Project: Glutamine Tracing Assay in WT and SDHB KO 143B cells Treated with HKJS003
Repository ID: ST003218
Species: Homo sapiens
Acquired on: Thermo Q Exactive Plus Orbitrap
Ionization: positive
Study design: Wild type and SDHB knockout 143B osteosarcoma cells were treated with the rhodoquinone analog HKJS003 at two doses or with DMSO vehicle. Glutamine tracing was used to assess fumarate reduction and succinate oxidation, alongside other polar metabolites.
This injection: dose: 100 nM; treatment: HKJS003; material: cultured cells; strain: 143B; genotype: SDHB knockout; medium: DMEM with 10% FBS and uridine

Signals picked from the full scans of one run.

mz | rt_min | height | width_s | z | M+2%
137.071 | 13.76 | 5.1e5 | 10 | - | -
227.201 | 13.78 | 3.9e4 | 71 | - | -
161.096 | 13.78 | 2.9e4 | 41 | - | -
118.083 | 13.80 | 4.2e4 | 32 | - | -
116.053 | 13.80 | 3.9e4 | 91 | - | -
167.093 | 13.80 | 2.9e4 | 26 | - | -
429.279 | 13.83 | 3.1e4 | 74 | - | -
162.907 | 13.83 | 3.1e4 | 33 | - | -
375.938 | 13.85 | 2.7e4 | 55 | - | -
185.184 | 13.88 | 3.8e4 | 51 | - | -
130.164 | 13.88 | 3.7e4 | 10 | - | -
216.123 | 13.88 | 3.2e4 | 20 | - | -
210.113 | 13.88 | 2.9e4 | 20 | - | -
76.104 | 13.88 | 2.6e4 | 41 | - | -
159.100 | 13.90 | 3.5e4 | 28 | - | -
109.065 | 13.95 | 2.7e4 | 17 | - | -
114.092 | 13.97 | 5.4e5 | 48 | - | -
158.137 | 13.97 | 4.2e4 | 36 | - | -
74.107 | 13.97 | 2.8e4 | 15 | - | -
214.180 | 13.97 | 2.7e4 | 20 | - | -
131.163 | 14.00 | 5.0e5 | 35 | - | -
130.154 | 14.00 | 4.2e4 | 62 | - | -
211.169 | 14.00 | 2.6e4 | 28 | - | -
105.070 | 14.00 | 2.6e4 | 16 | - | -
222.116 | 14.02 | 3.1e4 | 30 | - | -
130.164 | 14.05 | 3.6e4 | 12 | - | -
192.062 | 14.05 | 3.5e4 | 84 | - | -
200.201 | 14.05 | 2.7e4 | 16 | - | -
91.055 | 14.07 | 5.1e4 | 20 | - | -
358.234 | 14.07 | 3.2e4 | 67 | - | -
178.086 | 14.07 | 3.0e4 | 10 | - | -
354.036 | 14.07 | 2.8e4 | 45 | - | -
74.104 | 14.09 | 6.0e4 | 7 | - | -
206.190 | 14.09 | 2.9e4 | 13 | - | -
114.092 | 14.12 | 5.3e5 | 9 | - | -
180.067 | 14.12 | 3.5e4 | 15 | - | -
132.066 | 14.12 | 3.3e4 | 15 | - | -
128.954 | 14.14 | 4.5e5 | 26 | - | -
97.085 | 14.14 | 3.0e4 | 58 | - | -
255.232 | 14.14 | 2.8e4 | 96 | - | -
111.092 | 14.19 | 6.4e5 | 7 | - | -
118.082 | 14.19 | 5.5e4 | 36 | - | -
244.033 | 14.19 | 3.8e4 | 118 | - | -
122.060 | 14.19 | 3.3e4 | 38 | - | -
167.082 | 14.19 | 3.2e4 | 15 | - | -
383.218 | 14.19 | 2.9e4 | 25 | - | -
167.093 | 14.19 | 2.6e4 | 7 | - | -
192.102 | 14.22 | 3.6e4 | 61 | - | -
107.086 | 14.22 | 3.6e4 | 36 | - | -
163.098 | 14.22 | 3.2e4 | 12 | - | -
87.100 | 14.22 | 2.9e4 | 20 | - | -
149.096 | 14.24 | 3.7e4 | 71 | - | -
198.113 | 14.24 | 2.7e4 | 7 | - | -
132.102 | 14.26 | 6.4e5 | 48 | - | -
172.112 | 14.26 | 3.1e4 | 13 | - | -
130.098 | 14.26 | 2.8e4 | 42 | - | -
420.332 | 14.26 | 2.8e4 | 20 | - | -
91.055 | 14.29 | 5.9e4 | 12 | - | -
118.091 | 14.29 | 4.8e4 | 54 | - | -
130.164 | 14.29 | 3.7e4 | 20 | - | -
193.123 | 14.29 | 2.7e4 | 13 | - | -
114.092 | 14.31 | 5.5e5 | 25 | - | -
300.984 | 14.31 | 3.3e4 | 59 | - | -
123.092 | 14.31 | 2.7e4 | 29 | - | -
131.163 | 14.34 | 4.8e5 | 10 | - | -
204.008 | 14.34 | 3.2e4 | 35 | - | -
570.458 | 14.34 | 2.8e4 | 28 | - | -
333.300 | 14.34 | 2.6e4 | 20 | - | -
111.092 | 14.36 | 6.4e5 | 17 | - | -
118.091 | 14.36 | 5.2e4 | 25 | - | -
125.096 | 14.36 | 3.2e4 | 12 | - | -
131.163 | 14.39 | 4.6e5 | 12 | - | -
130.164 | 14.39 | 3.7e4 | 12 | - | -
127.112 | 14.41 | 2.8e4 | 42 | - | -
91.055 | 14.46 | 5.9e4 | 9 | - | -
84.064 | 14.46 | 3.2e4 | 52 | - | -
211.200 | 14.46 | 2.8e4 | 42 | - | -
225.185 | 14.48 | 2.8e4 | 36 | - | -
108.058 | 14.48 | 2.7e4 | 10 | - | -
238.228 | 14.53 | 3.0e4 | 28 | - | -
218.984 | 14.53 | 2.8e4 | 20 | - | -
313.176 | 14.53 | 2.7e4 | 10 | - | -
152.036 | 14.53 | 2.6e4 | 12 | - | -
216.123 | 14.55 | 2.6e4 | 64 | - | -
143.049 | 14.58 | 2.8e4 | 12 | - | -
204.923 | 14.58 | 2.8e4 | 23 | - | -
160.133 | 14.58 | 2.7e4 | 33 | - | -
78.956 | 14.58 | 2.6e4 | 44 | - | -
96.081 | 14.60 | 3.7e5 | 75 | - | -
105.070 | 14.60 | 2.9e4 | 46 | - | -
99.100 | 14.60 | 2.9e4 | 7 | - | -
389.346 | 14.63 | 2.7e4 | 13 | - | -
118.083 | 14.65 | 4.6e4 | 12 | - | -
132.102 | 14.68 | 6.1e5 | 7 | - | -
161.096 | 14.68 | 3.1e4 | 54 | - | -
201.160 | 14.68 | 2.7e4 | 23 | - | -
96.056 | 14.68 | 2.7e4 | 12 | - | -
128.954 | 14.70 | 4.9e5 | 20 | - | -
193.122 | 14.70 | 3.4e4 | 12 | - | -
218.984 | 14.70 | 3.1e4 | 20 | - | -
240.143 | 14.70 | 2.9e4 | 78 | - | -
313.176 | 14.70 | 2.7e4 | 38 | - | -
91.071 | 14.70 | 2.6e4 | 22 | - | -
91.055 | 14.72 | 6.6e4 | 23 | - | -
127.123 | 14.72 | 4.2e4 | 174 | - | -
436.342 | 14.72 | 3.0e4 | 9 | - | -
111.021 | 14.72 | 2.9e4 | 20 | - | -
163.098 | 14.72 | 2.9e4 | 10 | - | -
180.138 | 14.72 | 2.8e4 | 32 | - | -
173.129 | 14.72 | 2.7e4 | 42 | - | -
228.196 | 14.75 | 2.8e4 | 15 | - | -
126.078 | 14.77 | 4.9e4 | 41 | - | -
145.108 | 14.77 | 3.4e4 | 26 | - | -
153.033 | 14.77 | 2.8e4 | 41 | - | -
118.091 | 14.80 | 4.0e4 | 13 | - | -
185.984 | 14.80 | 3.5e4 | 73 | - | -
163.123 | 14.80 | 3.4e4 | 59 | - | -
180.045 | 14.80 | 2.7e4 | 13 | - | -
132.102 | 14.82 | 6.0e5 | 9 | - | -
114.092 | 14.82 | 5.8e5 | 22 | - | -
74.095 | 14.82 | 2.0e5 | 4 | - | -
137.082 | 14.82 | 3.1e4 | 62 | - | -
105.050 | 14.82 | 3.0e4 | 25 | - | -
125.096 | 14.82 | 2.6e4 | 33 | - | -
123.056 | 14.84 | 5.1e5 | 58 | - | -
118.082 | 14.84 | 5.6e4 | 32 | - | -
169.122 | 14.84 | 2.6e4 | 19 | - | -
166.098 | 14.89 | 3.1e4 | 52 | - | -
149.082 | 14.92 | 3.2e4 | 42 | - | -
142.098 | 14.92 | 3.1e4 | 75 | - | -
256.984 | 14.92 | 2.7e4 | 15 | - | -
175.090 | 14.94 | 3.1e4 | 102 | - | -
148.087 | 14.94 | 2.9e4 | 25 | - | -
358.234 | 14.94 | 2.6e4 | 17 | - | -
220.206 | 14.94 | 2.6e4 | 15 | - | -
118.091 | 14.97 | 5.4e4 | 10 | - | -
130.164 | 14.97 | 4.8e4 | 26 | - | -
375.938 | 14.97 | 3.8e4 | 54 | - | -
171.157 | 14.97 | 3.2e4 | 9 | - | -
160.133 | 14.97 | 3.2e4 | 22 | - | -
198.124 | 14.97 | 3.1e4 | 7 | - | -
111.092 | 14.99 | 6.4e5 | 17 | - | -
272.186 | 14.99 | 3.7e4 | 61 | - | -
204.008 | 14.99 | 3.0e4 | 23 | - | -
132.102 | 15.01 | 5.6e5 | 26 | - | -
114.092 | 15.01 | 5.4e5 | 10 | - | -
107.086 | 15.01 | 4.1e4 | 25 | - | -
351.937 | 15.01 | 2.8e4 | 10 | - | -
169.122 | 15.04 | 3.2e4 | 9 | - | -
172.146 | 15.04 | 3.1e4 | 16 | - | -
210.113 | 15.04 | 3.0e4 | 28 | - | -
255.232 | 15.04 | 3.0e4 | 17 | - | -
87.100 | 15.04 | 2.9e4 | 7 | - | -
389.345 | 15.04 | 2.7e4 | 35 | - | -
103.006 | 15.06 | 3.0e4 | 58 | - | -
105.070 | 15.06 | 2.7e4 | 12 | - | -
131.156 | 15.09 | 2.8e4 | 25 | - | -
151.035 | 15.13 | 1.6e5 | 160 | - | -
132.077 | 15.13 | 3.6e4 | 13 | - | -
143.049 | 15.13 | 2.7e4 | 9 | - | -
91.055 | 15.16 | 5.5e4 | 22 | - | -
192.175 | 15.16 | 3.7e4 | 23 | - | -
159.162 | 15.16 | 3.2e4 | 54 | - | -
97.085 | 15.16 | 2.9e4 | 26 | - | -
222.116 | 15.18 | 3.6e4 | 20 | - | -
88.079 | 15.18 | 3.1e4 | 13 | - | -
186.124 | 15.18 | 2.8e4 | 35 | - | -
170.154 | 15.21 | 3.5e4 | 12 | - | -
105.070 | 15.21 | 3.0e4 | 16 | - | -
102.067 | 15.21 | 2.6e4 | 12 | - | -
84.064 | 15.21 | 2.6e4 | 13 | - | -
131.163 | 15.23 | 5.2e5 | 62 | - | -
192.062 | 15.23 | 3.9e4 | 46 | - | -
96.081 | 15.26 | 3.3e5 | 41 | - | -
383.218 | 15.26 | 2.8e4 | 44 | - | -
100.040 | 15.28 | 2.8e4 | 9 | - | -
230.139 | 15.28 | 2.6e4 | 23 | - | -
141.066 | 15.28 | 2.6e4 | 13 | - | -
83.050 | 15.30 | 2.9e4 | 46 | - | -
244.033 | 15.30 | 2.6e4 | 20 | - | -
110.097 | 15.33 | 6.8e4 | 93 | - | -
78.956 | 15.33 | 2.8e4 | 16 | - | -
289.274 | 15.33 | 2.6e4 | 9 | - | -
685.204 | 15.35 | 3.9e4 | 190 | - | -
76.104 | 15.35 | 3.3e4 | 12 | - | -
222.149 | 15.35 | 3.2e4 | 83 | - | -
394.353 | 15.35 | 2.8e4 | 22 | - | -
85.085 | 15.35 | 2.7e4 | 20 | - | -
114.092 | 15.38 | 5.8e5 | 17 | - | -
133.080 | 15.38 | 3.0e4 | 38 | - | -
91.055 | 15.40 | 6.1e4 | 17 | - | -
123.092 | 15.40 | 3.6e4 | 49 | - | -
240.143 | 15.40 | 3.1e4 | 33 | - | -
152.036 | 15.40 | 2.9e4 | 32 | - | -
294.228 | 15.40 | 2.7e4 | 10 | - | -
116.053 | 15.40 | 2.6e4 | 22 | - | -
196.133 | 15.43 | 3.4e4 | 109 | - | -
158.137 | 15.43 | 3.1e4 | 19 | - | -
313.176 | 15.43 | 2.7e4 | 38 | - | -
130.154 | 15.45 | 4.0e4 | 49 | - | -
131.156 | 15.45 | 3.1e4 | 20 | - | -
84.064 | 15.45 | 2.9e4 | 59 | - | -
123.056 | 15.47 | 5.2e5 | 39 | - | -
74.095 | 15.47 | 1.8e5 | 26 | - | -
179.092 | 15.47 | 3.3e4 | 10 | - | -
238.228 | 15.47 | 3.1e4 | 16 | - | -
132.066 | 15.47 | 3.0e4 | 23 | - | -
223.118 | 15.47 | 3.0e4 | 45 | - | -
111.044 | 15.50 | 2.9e4 | 52 | - | -
436.342 | 15.50 | 2.8e4 | 28 | - | -
109.065 | 15.52 | 3.0e4 | 52 | - | -
193.122 | 15.52 | 3.0e4 | 32 | - | -
285.200 | 15.52 | 2.8e4 | 9 | - | -
114.092 | 15.55 | 5.6e5 | 16 | - | -
100.040 | 15.55 | 3.3e4 | 17 | - | -
149.082 | 15.55 | 3.0e4 | 10 | - | -
155.082 | 15.55 | 2.9e4 | 28 | - | -
132.166 | 15.55 | 2.8e4 | 32 | - | -
160.097 | 15.55 | 2.8e4 | 77 | - | -
202.918 | 15.55 | 2.7e4 | 10 | - | -
170.154 | 15.57 | 2.8e4 | 16 | - | -
111.021 | 15.62 | 3.3e4 | 29 | - | -
130.164 | 15.62 | 3.2e4 | 7 | - | -
172.146 | 15.67 | 3.3e4 | 35 | - | -
230.139 | 15.69 | 2.6e4 | 15 | - | -
118.091 | 15.72 | 4.5e4 | 42 | - | -
200.201 | 15.72 | 3.0e4 | 30 | - | -
194.154 | 15.72 | 2.9e4 | 26 | - | -
226.937 | 15.72 | 2.8e4 | 32 | - | -
166.098 | 15.72 | 2.6e4 | 33 | - | -
114.092 | 15.74 | 5.9e5 | 7 | - | -
220.170 | 15.74 | 3.8e4 | 149 | - | -
237.164 | 15.74 | 3.1e4 | 23 | - | -
211.169 | 15.76 | 2.9e4 | 20 | - | -
111.092 | 15.79 | 6.5e5 | 33 | - | -
179.990 | 15.79 | 3.2e4 | 28 | - | -
196.133 | 15.79 | 2.9e4 | 41 | - | -
137.096 | 15.79 | 2.6e4 | 17 | - | -
95.050 | 15.81 | 3.2e4 | 10 | - | -
161.096 | 15.84 | 2.9e4 | 35 | - | -
298.020 | 15.86 | 2.6e4 | 13 | - | -
132.102 | 15.88 | 5.4e5 | 33 | - | -
142.098 | 15.88 | 2.9e4 | 26 | - | -
220.206 | 15.88 | 2.6e4 | 13 | - | -
96.056 | 15.91 | 3.0e4 | 46 | - | -
111.081 | 15.91 | 2.7e4 | 12 | - | -
118.091 | 15.96 | 4.3e4 | 25 | - | -
130.164 | 15.96 | 4.2e4 | 16 | - | -
171.157 | 15.96 | 2.7e4 | 7 | - | -
399.250 | 15.98 | 3.2e4 | 12 | - | -
214.180 | 15.98 | 3.0e4 | 96 | - | -
178.159 | 15.98 | 2.9e4 | 10 | - | -
429.279 | 15.98 | 2.8e4 | 6 | - | -
239.201 | 15.98 | 2.8e4 | 15 | - | -
141.066 | 16.01 | 3.2e4 | 20 | - | -
97.085 | 16.01 | 2.8e4 | 30 | - | -
140.071 | 16.01 | 2.6e4 | 20 | - | -
179.990 | 16.03 | 3.2e4 | 7 | - | -
222.116 | 16.03 | 3.1e4 | 19 | - | -
213.112 | 16.03 | 2.9e4 | 12 | - | -
131.163 | 16.05 | 4.8e5 | 36 | - | -
123.056 | 16.10 | 5.3e5 | 28 | - | -
132.102 | 16.10 | 5.1e5 | 10 | - | -
285.200 | 16.10 | 3.1e4 | 25 | - | -
76.104 | 16.10 | 2.9e4 | 13 | - | -
118.091 | 16.13 | 4.0e4 | 9 | - | -
111.021 | 16.13 | 3.1e4 | 17 | - | -
420.332 | 16.15 | 3.5e4 | 16 | - | -
150.058 | 16.15 | 3.3e4 | 13 | - | -
116.962 | 16.15 | 3.0e4 | 42 | - | -
130.164 | 16.17 | 3.3e4 | 10 | - | -
114.092 | 16.20 | 5.7e5 | 15 | - | -
179.092 | 16.20 | 3.6e4 | 32 | - | -
118.083 | 16.25 | 4.3e4 | 12 | - | -
111.081 | 16.25 | 3.4e4 | 20 | - | -
118.091 | 16.30 | 3.7e4 | 10 | - | -
212.165 | 16.32 | 2.7e4 | 16 | - | -
130.164 | 16.34 | 3.9e4 | 10 | - | -
429.279 | 16.39 | 3.0e4 | 10 | - | -
